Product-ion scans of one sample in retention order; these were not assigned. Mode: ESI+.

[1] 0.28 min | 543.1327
```
    543.1312 / 100
    381.0782 / 22
    363.0693 / 4
    382.0801 / 3
    383.0795 / 3
    187.1113 / 1
    201.0183 / 1
    365.0859 / 1
    364.0693 / 1
    276.9993 / 1
    145.0486 / 1
    142.0927 / 1
```

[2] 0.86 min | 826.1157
```
    622.0289 / 100
    188.0709 / 29
    623.0314 / 14
    205.0968 / 14
    189.0745 / 3
    624.0311 / 2
    206.1008 / 2
```

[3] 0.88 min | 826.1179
```
    622.0284 / 100
    188.0708 / 27
    205.0974 / 14
    623.0313 / 14
    189.0761 / 4
    203.0544 / 3
    624.0330 / 2
    206.1004 / 2
```

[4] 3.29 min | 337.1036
```
    207.0654 / 100
    175.0391 / 62
    147.0442 / 18
    208.0690 / 12
    119.0491 / 8
    176.0420 / 7
    278.1395 / 4
    131.1291 / 3
    114.1026 / 3
```

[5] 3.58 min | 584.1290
```
    569.1271 / 100
    497.1057 / 35
    551.1147 / 30
    570.1280 / 23
    449.0830 / 17
    479.0909 / 17
    527.1127 / 16
    533.1043 / 15
    467.0959 / 13
    411.0396 / 12
    437.0838 / 11
    552.1201 / 9
    461.0853 / 9
    521.1129 / 9
    379.0817 / 8
    511.1286 / 7
    509.1023 / 6
    441.0577 / 6
    433.1005 / 6
    427.1087 / 6
    409.0934 / 5
    391.0839 / 5
    429.0400 / 5
    472.0641 / 5
    534.1022 / 5
    499.1237 / 5
    501.0690 / 5
    459.0653 / 4
    558.0142 / 4
    377.0619 / 4
    399.0387 / 4
    417.0532 / 4
    471.0495 / 4
    387.0423 / 4
    450.0885 / 4
```

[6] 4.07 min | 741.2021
```
    207.0657 / 100
    208.0691 / 14
    675.1700 / 13
    321.0980 / 12
    339.1036 / 12
    705.1732 / 10
    175.0417 / 10
    651.1748 / 9
    621.1492 / 8
    723.1806 / 8
    676.1856 / 7
    481.1101 / 7
    585.1384 / 7
    391.0800 / 6
    368.0873 / 6
    622.1562 / 5
    337.0667 / 5
```

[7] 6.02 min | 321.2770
```
    209.1510 / 100
    210.1550 / 16
    321.2762 / 14
    127.0737 / 5
    139.0671 / 5
```

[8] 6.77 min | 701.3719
```
    701.3726 / 100
    611.2513 / 13
    539.3220 / 7
    644.0134 / 4
    449.1894 / 3
    540.3174 / 3
    467.2032 / 3
```

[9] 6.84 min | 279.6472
```
    184.0748 / 100
    104.1077 / 78
    180.9584 / 50
    112.9913 / 41
    198.9678 / 37
    125.0012 / 32
    133.0663 / 29
    172.9515 / 27
    139.0321 / 27
    216.9795 / 25
    154.9425 / 23
    86.0977 / 22
    136.9303 / 21
    162.9467 / 19
    210.9655 / 16
    228.9796 / 15
    131.0017 / 14
    149.0197 / 13
    118.9190 / 12
    166.0576 / 11
    258.0405 / 9
    190.9634 / 9
    240.0966 / 9
    163.0120 / 8
    185.0776 / 6
```

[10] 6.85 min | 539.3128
```
    483.2491 / 100
    104.1076 / 28
    146.9814 / 19
    484.2507 / 15
    337.2743 / 14
    537.3093 / 7
    502.3287 / 5
    539.3121 / 4
    184.0749 / 4
    338.2775 / 4
    474.1980 / 4
    337.2032 / 4
    473.1955 / 3
    86.0963 / 3
    371.1800 / 2
    240.0992 / 2
    510.2794 / 2
    485.2576 / 2
```

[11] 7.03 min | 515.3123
```
    459.2477 / 100
    104.1077 / 33
    313.2733 / 24
    460.2516 / 18
    146.9814 / 16
    478.3334 / 9
    184.0739 / 5
    86.0995 / 4
    449.2011 / 4
    515.3129 / 3
    314.2761 / 3
    105.1079 / 2
    415.2188 / 2
```

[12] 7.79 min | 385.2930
```
    385.2917 / 100
    324.3258 / 17
    325.3272 / 3
    133.0594 / 3
```

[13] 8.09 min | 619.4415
```
    619.4402 / 100
    540.0065 / 88
    477.9899 / 33
    558.0148 / 22
    393.9716 / 15
    475.9920 / 14
    413.9758 / 13
    455.9876 / 11
    415.9727 / 10
    541.0053 / 8
    457.9813 / 6
    351.9616 / 4
    289.9452 / 4
    478.9900 / 4
    331.9539 / 4
    291.9325 / 3
    333.9489 / 3
    353.9550 / 3
    287.9498 / 3
    373.9655 / 3
    391.9715 / 3
    329.9614 / 3
    411.9828 / 2
    311.9447 / 2
    371.9690 / 2
    395.9675 / 2
    416.9547 / 2
    309.9507 / 2
    414.9617 / 2
    559.0245 / 2
    292.9247 / 2
    290.9234 / 2
```

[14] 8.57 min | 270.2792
```
    270.2792 / 100
    228.2327 / 14
    102.0933 / 12
    116.1061 / 3
```

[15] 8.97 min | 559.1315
```
    559.1315 / 100
    357.0690 / 9
    287.0063 / 8
    225.0442 / 6
    355.0717 / 6
    301.0562 / 5
    356.0707 / 5
    224.0636 / 4
    227.0443 / 4
    283.0530 / 4
    299.0598 / 4
    285.0127 / 4
    373.0986 / 4
    223.0652 / 4
    300.0572 / 4
```

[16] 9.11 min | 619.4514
```
    540.0066 / 100
    477.9898 / 37
    558.0150 / 33
    475.9925 / 23
    455.9895 / 17
    393.9683 / 16
    413.9746 / 12
    415.9725 / 10
    541.0056 / 8
    331.9521 / 7
    351.9588 / 6
    559.0214 / 6
    353.9544 / 5
    291.9413 / 5
    289.9431 / 4
    163.0385 / 4
    287.9463 / 4
    457.9845 / 4
    373.9616 / 4
    494.0057 / 4
    478.9786 / 4
    395.9672 / 4
    329.9525 / 4
    391.9755 / 3
    414.9630 / 3
    269.9364 / 3
    477.0002 / 3
    352.9484 / 3
    496.0013 / 3
    290.9263 / 3
    416.9566 / 2
    433.9796 / 2
    290.0052 / 2
    125.9904 / 2
    349.9637 / 2
    245.9322 / 2
```

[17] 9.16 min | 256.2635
```
    256.2628 / 100
    238.2522 / 14
    84.0819 / 13
    239.2563 / 5
    70.0672 / 5
    83.0869 / 5
```

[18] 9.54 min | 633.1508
```
    633.1520 / 100
    357.0689 / 18
    355.0692 / 11
    223.0638 / 10
    356.0700 / 8
    299.0638 / 7
    287.0077 / 7
    286.0101 / 6
    301.0592 / 6
    358.0670 / 5
    227.0426 / 4
    225.0638 / 4
    285.0073 / 4
    361.0288 / 4
    300.0581 / 4
    224.0653 / 4
    373.0991 / 4
    226.0457 / 3
    167.0574 / 3
```

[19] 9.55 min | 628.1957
```
    355.0692 / 100
    299.0605 / 65
    223.0630 / 55
    356.0704 / 48
    285.0075 / 41
    357.0669 / 34
    371.1025 / 25
    225.0419 / 20
    359.0244 / 18
    224.0651 / 17
    372.1029 / 17
    286.0128 / 16
    360.0310 / 15
    297.0849 / 15
    287.0065 / 11
    300.0612 / 11
    281.0494 / 10
    373.0937 / 10
    226.0414 / 10
    341.0172 / 10
    301.0607 / 9
    429.0863 / 9
    167.0544 / 7
    149.0425 / 7
    625.0369 / 7
    227.0401 / 7
    358.0579 / 5
    430.0950 / 5
```

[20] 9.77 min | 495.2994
```
    495.3003 / 100
    270.3132 / 1
```

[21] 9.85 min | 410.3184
```
    151.0754 / 100
    191.1063 / 43
    150.0657 / 14
    152.0825 / 10
    408.4588 / 9
    121.1024 / 8
    206.1309 / 7
    410.3194 / 7
    217.1210 / 7
    123.0816 / 7
    189.0896 / 6
    205.1227 / 6
    147.1165 / 6
    123.1144 / 6
    175.1477 / 5
    105.0713 / 5
    135.1180 / 5
    163.1151 / 5
    203.1818 / 4
    177.0904 / 4
    95.0861 / 4
    163.0749 / 4
    192.1126 / 4
    107.0876 / 4
    81.0711 / 4
    202.0988 / 4
    161.1292 / 4
```

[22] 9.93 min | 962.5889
```
    962.5916 / 100
    681.3481 / 8
    683.3611 / 6
    682.3544 / 2
    799.5379 / 2
    684.3679 / 2
```

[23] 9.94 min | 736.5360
```
    736.5333 / 100
    184.0729 / 3
    482.3166 / 1
    601.5156 / 1
    733.5488 / 1
```

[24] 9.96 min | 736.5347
```
    736.5351 / 100
    184.0733 / 6
```

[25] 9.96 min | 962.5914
```
    962.5907 / 100
    681.3450 / 9
    683.3573 / 6
    682.3592 / 4
    736.5382 / 3
    901.7275 / 3
    902.7158 / 3
```

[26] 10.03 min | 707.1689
```
    707.1688 / 100
    357.0680 / 10
    355.0708 / 10
    223.0637 / 10
    356.0704 / 10
    301.0595 / 10
    300.0604 / 7
    299.0637 / 6
    360.0289 / 6
    359.0304 / 5
    361.0273 / 5
    287.0056 / 5
    431.0885 / 4
    184.0730 / 4
    225.0568 / 4
    373.0988 / 4
    285.0090 / 4
    371.1057 / 4
    372.0993 / 4
    571.4693 / 3
    167.0576 / 3
    358.0663 / 3
    281.0511 / 3
    302.0555 / 3
    343.0122 / 2
    185.0728 / 2
    149.0445 / 2
    224.0601 / 2
    429.0814 / 2
    223.0345 / 2
    704.5130 / 2
    342.0226 / 2
    341.0150 / 2
```

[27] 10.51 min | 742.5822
```
    262.2532 / 100
    299.0628 / 70
    740.5687 / 37
    359.0258 / 37
    167.0542 / 31
    544.5103 / 27
    149.0441 / 24
    281.0515 / 21
    562.5206 / 21
    239.0947 / 19
    415.0384 / 19
    225.0416 / 19
    355.0706 / 18
    300.0626 / 17
    280.2632 / 16
    263.2510 / 16
    301.0617 / 15
    360.0310 / 15
    361.0261 / 13
    598.4913 / 13
    285.0093 / 11
    233.2275 / 11
    250.2554 / 11
    545.5129 / 10
    429.0905 / 10
    341.0153 / 10
    724.5734 / 9
    563.5200 / 9
    546.5178 / 8
    417.0294 / 8
    503.1104 / 7
    430.0932 / 7
    344.9780 / 7
    240.0943 / 6
    416.0370 / 6
    300.2867 / 5
```

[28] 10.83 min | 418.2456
```
    151.0756 / 100
    150.0669 / 49
    416.3677 / 42
    191.1070 / 23
    152.0795 / 15
    122.0714 / 10
    163.0775 / 7
    177.0884 / 6
    192.1116 / 6
    107.0505 / 5
    149.0988 / 4
    164.0791 / 4
    205.1236 / 4
    150.0216 / 3
    173.0921 / 3
```

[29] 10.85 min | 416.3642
```
    151.0744 / 100
    150.0679 / 59
    416.3641 / 48
    191.1066 / 33
    152.0798 / 21
    149.0949 / 9
    177.0928 / 9
    122.0726 / 8
    163.0763 / 8
    123.0791 / 6
    205.1243 / 6
    135.0801 / 6
    173.0970 / 4
    164.0816 / 3
    162.0683 / 3
    159.0789 / 3
    153.0851 / 3
    95.0871 / 3
```

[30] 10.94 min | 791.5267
```
    791.5280 / 100
    535.2873 / 10
    511.2893 / 7
    615.4948 / 3
    789.5504 / 2
    536.2974 / 2
    788.6073 / 2
    184.0724 / 2
    616.4990 / 1
    512.2926 / 1
    537.2902 / 1
    473.1798 / 1
    314.2758 / 1
    513.2944 / 1
```

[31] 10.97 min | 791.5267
```
    791.5284 / 100
    535.2840 / 14
    511.2874 / 8
    184.0728 / 6
    615.4944 / 4
    337.2755 / 3
    789.5467 / 3
    536.2878 / 2
    473.1599 / 2
    512.2943 / 2
    601.5208 / 2
    616.4869 / 2
```

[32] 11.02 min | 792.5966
```
    792.5974 / 100
    262.2498 / 1
    789.5551 / 1
    184.0733 / 1
```

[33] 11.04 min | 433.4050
```
    433.4035 / 100
    111.0458 / 17
```

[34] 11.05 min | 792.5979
```
    792.5963 / 100
    262.2555 / 3
```

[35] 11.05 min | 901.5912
```
    901.5974 / 100
    591.3666 / 6
    87.0463 / 5
    707.4653 / 4
    649.4086 / 4
    766.4866 / 4
    897.7389 / 3
    475.3021 / 3
    899.6254 / 3
    533.3238 / 3
    273.2063 / 3
    157.1231 / 3
```

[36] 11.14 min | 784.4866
```
    784.4883 / 100
    439.2209 / 13
    167.9782 / 7
    325.2141 / 7
    504.2427 / 7
    184.0710 / 5
    337.2778 / 4
    599.5049 / 4
    780.5623 / 4
```

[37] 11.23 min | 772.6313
```
    592.5670 / 100
    593.5694 / 37
    610.5740 / 29
    282.2784 / 21
    611.5769 / 12
    328.3192 / 9
    264.2675 / 8
    594.5693 / 8
    574.5583 / 6
    300.2904 / 4
    283.2827 / 4
    247.2409 / 4
    612.5828 / 3
    121.1000 / 3
    310.3110 / 3
    575.5603 / 3
```

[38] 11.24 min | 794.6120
```
    794.6116 / 100
    793.4920 / 1
    793.5706 / 1
```

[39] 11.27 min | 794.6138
```
    794.6095 / 100
    473.1572 / 2
```

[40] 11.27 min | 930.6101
```
    930.6183 / 100
    762.5040 / 38
    164.0083 / 21
    621.4901 / 14
    763.5074 / 11
    719.4636 / 10
    599.4968 / 7
    764.5123 / 5
    533.3294 / 5
    720.4662 / 5
    649.4132 / 4
    120.9685 / 4
    823.5323 / 4
    824.5630 / 4
```

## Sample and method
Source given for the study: food metagenome
Instrument: maXis
Study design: Grain, plant, animal-feed and complex food samples from the Global FoodOmics project were profiled by untargeted LC-MS/MS. The design is a survey of many different foods with no intervention.
This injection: material: Flavored_pasta; extract: ethanol; food description: farro uncooked; method: C18 RP-UHPLC, positive mode LC-MS/MS, Bruker maXis Impact
Title: GFOP - Food - Plate22 grain complex
Keywords: Global FoodOmics, GFOP, grain, complex, metabolome, microbiome
